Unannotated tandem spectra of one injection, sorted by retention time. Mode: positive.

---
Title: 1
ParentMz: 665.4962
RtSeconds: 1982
mass: [117.0855, 118.0894, 262.1806, 273.1820, 291.2123, 292.2191, 309.2406, 312.2976, 349.2509, 366.2758, 407.2977, 408.2951, 429.2823, 447.2805, 465.3376, 487.3205, 523.3802, 524.3856, 540.4269, 545.3748, 598.4280, 649.5496, 651.5220, 661.4459, 662.4682, 663.4891]
y: [10000, 1178, 883, 1448, 7275, 1902, 1890, 969, 6343, 1251, 7988, 1190, 2896, 1533, 3633, 2184, 1951, 908, 1472, 1019, 1055, 1509, 933, 1239, 2551, 2429]

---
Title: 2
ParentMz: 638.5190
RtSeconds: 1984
mass: [95.0816, 130.1561, 277.2837, 283.1741, 283.2531, 327.1958, 339.3239, 340.3271, 354.2276, 371.2289, 372.2263, 383.3532, 384.3608, 427.3713, 577.4668, 578.4731, 621.4880, 622.4963, 623.4887, 624.5145, 635.4555, 636.4390, 638.5203]
y: [271, 908, 310, 208, 265, 353, 1541, 245, 253, 2551, 512, 971, 251, 216, 342, 216, 10000, 3352, 1096, 273, 239, 251, 6436]

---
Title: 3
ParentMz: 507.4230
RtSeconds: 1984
mass: [107.0923, 188.9713, 270.1027, 283.1621, 292.1652, 297.1015, 297.3078, 299.1346, 311.1247, 340.3446, 374.2972, 419.3531, 420.3664, 463.3834, 464.1606, 471.2463, 487.3388, 491.4217, 493.3638, 503.2773, 504.3235, 505.2218, 505.3403]
y: [6841, 7368, 6313, 3858, 7368, 6841, 5087, 3333, 3333, 6139, 3507, 5438, 3858, 4035, 3333, 6139, 5087, 8417, 3858, 1578, 5087, 10000, 6493]

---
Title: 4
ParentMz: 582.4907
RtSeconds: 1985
mass: [101.0619, 117.0879, 120.0433, 121.0940, 158.0724, 203.0313, 257.2393, 279.2277, 291.1812, 293.2563, 309.1793, 315.2851, 316.2891, 331.2827, 333.2786, 358.3481, 371.2279, 373.3249, 374.3330, 381.3445, 391.3413, 399.3458, 400.3676, 417.3737, 427.3601, 428.3340, 431.3603, 449.4029, 507.4221, 520.4037, 547.3847, 564.3973, 565.4543, 566.4492, 567.4472, 580.3666]
y: [374, 678, 1185, 577, 398, 398, 787, 460, 460, 390, 390, 10000, 3306, 382, 522, 678, 717, 1262, 1021, 460, 413, 585, 429, 436, 826, 421, 647, 881, 374, 374, 569, 2385, 3384, 1395, 390, 491]

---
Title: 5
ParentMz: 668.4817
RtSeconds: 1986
mass: [115.0662, 117.0887, 273.1906, 286.2927, 291.2112, 302.2016, 309.2125, 313.1931, 329.3002, 330.3044, 341.3431, 349.2554, 371.2346, 389.2414, 407.2944, 408.2984, 429.2813, 465.3419, 479.3924, 482.3523, 484.3739, 505.3406, 540.4008, 545.3717, 563.3659, 603.4125, 622.4156, 653.5167, 654.5152, 666.6289]
y: [3049, 10000, 2408, 2286, 5547, 2256, 2913, 2439, 3901, 3215, 2378, 2150, 5015, 2852, 5151, 2363, 3035, 3232, 2286, 1769, 1783, 2712, 1906, 1647, 1830, 2668, 1616, 2272, 1890, 3035]

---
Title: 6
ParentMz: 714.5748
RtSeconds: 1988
mass: [101.0562, 107.0836, 134.1240, 257.2406, 265.1570, 283.1808, 301.2712, 302.2766, 309.1996, 323.1961, 343.3087, 345.3064, 346.2998, 361.2849, 389.3280, 407.3337, 433.3299, 433.4778, 434.1273, 434.3513, 439.0739, 451.3505, 466.0409, 468.2559, 469.2654, 491.3805, 492.3897, 507.4167, 581.4656, 621.5244, 697.5384, 698.5480, 710.4987, 711.4433, 712.5208, 714.5682]
y: [63, 55, 53, 86, 115, 93, 765, 207, 60, 69, 114, 145, 61, 86, 63, 75, 131, 71, 56, 117, 59, 122, 55, 54, 62, 144, 104, 66, 182, 73, 258, 121, 69, 67, 60, 10000]

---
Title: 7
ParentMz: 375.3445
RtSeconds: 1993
mass: [90.0764, 95.8618, 97.0672, 285.6830, 297.2485, 299.2448, 309.1026, 326.2663, 327.2684, 327.6722, 335.3033, 344.2562, 345.2589, 372.8356, 373.2282, 373.7934]
y: [4392, 934, 3179, 1495, 10000, 2056, 2242, 1589, 2803, 654, 1589, 7944, 1963, 748, 3364, 1589]

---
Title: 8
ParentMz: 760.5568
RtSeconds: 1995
mass: [97.0625, 101.0586, 115.0705, 117.0908, 125.0923, 173.1097, 262.2065, 267.1996, 273.7018, 282.3035, 291.2197, 299.7236, 308.2497, 309.0688, 320.7313, 328.7412, 349.2599, 358.2774, 389.2448, 407.3088, 413.3801, 416.3093, 429.2776, 463.2871, 465.3317, 467.3608, 482.2955, 485.3069, 523.3663, 563.3776, 579.3571, 701.5256, 719.4822, 756.9464, 757.6146, 758.6035]
y: [1865, 2164, 3171, 7388, 1978, 2052, 2761, 2761, 2015, 2090, 6826, 3320, 2612, 1865, 1791, 1791, 5039, 4553, 2761, 5859, 2798, 1829, 1865, 2201, 2612, 2015, 2239, 2462, 4924, 2686, 2537, 2164, 1903, 1865, 4775, 10000]

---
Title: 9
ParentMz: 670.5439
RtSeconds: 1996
mass: [117.0886, 301.2718, 302.2759, 311.2831, 313.1943, 331.7267, 343.3387, 344.0064, 367.2271, 371.2425, 389.2839, 390.2373, 407.3195, 429.2814, 447.3107, 465.3834, 488.4088, 503.3019, 505.3275, 545.3341, 546.3631, 564.3911, 619.4171, 622.4164, 653.5179, 654.5298, 668.0013, 668.6187, 668.9757, 670.5408]
y: [351, 1726, 190, 153, 345, 137, 153, 139, 147, 188, 200, 127, 131, 186, 179, 307, 143, 121, 351, 119, 125, 147, 167, 125, 450, 165, 153, 186, 175, 10000]

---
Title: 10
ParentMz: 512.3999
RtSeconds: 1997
mass: [102.0517, 120.0697, 124.1127, 185.1501, 246.1422, 256.2585, 285.9674, 302.2787, 304.1899, 311.0870, 326.1439, 327.1897, 328.1624, 340.2192, 373.3410, 378.3130, 469.3882, 473.0879, 474.2039, 477.3476, 478.4187, 493.3328, 494.3808, 495.3732, 495.7685, 496.4333, 497.4300, 497.5768, 508.4374, 508.5929, 508.8343, 509.2473, 509.3708, 510.3581, 510.8706, 512.3973]
y: [1542, 377, 171, 227, 192, 270, 156, 227, 263, 185, 156, 561, 249, 178, 178, 156, 149, 263, 284, 213, 256, 213, 284, 249, 185, 4128, 1314, 384, 220, 384, 242, 192, 178, 569, 171, 10000]

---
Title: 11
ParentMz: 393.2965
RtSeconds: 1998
mass: [108.0942, 126.0472, 142.1660, 281.2463, 282.1144, 296.9031, 297.2217, 298.2341, 299.3064, 304.7300, 341.2786, 357.1947, 359.3012, 376.3518, 377.3243, 391.0901, 391.1964, 391.3046, 393.2935]
y: [476, 434, 714, 574, 308, 70, 224, 658, 210, 98, 560, 616, 840, 462, 140, 168, 140, 448, 10000]

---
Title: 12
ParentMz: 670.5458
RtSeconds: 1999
mass: [117.0867, 133.0785, 279.1898, 291.2106, 299.3065, 301.2738, 302.2713, 313.3210, 329.2942, 331.2309, 343.3164, 344.3137, 349.2573, 371.2444, 389.3018, 392.3330, 405.3231, 407.3311, 429.2809, 447.3559, 448.2927, 459.2986, 487.3173, 505.3348, 545.3591, 563.3527, 629.4189, 633.3924, 653.4993, 654.5099, 667.6542, 668.6182, 670.5471]
y: [107, 64, 98, 84, 171, 1243, 273, 72, 73, 65, 92, 67, 114, 89, 187, 74, 116, 517, 79, 154, 75, 170, 74, 110, 80, 100, 68, 61, 334, 239, 71, 76, 10000]

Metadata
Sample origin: Streptomyces
Mass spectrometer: micrOTOF-Q II
Setting: deep sea
Method: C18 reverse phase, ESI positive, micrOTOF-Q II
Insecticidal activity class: C
Medium: A1 liquid medium
Extract: ethyl acetate
Material: bacterial culture extract
Study: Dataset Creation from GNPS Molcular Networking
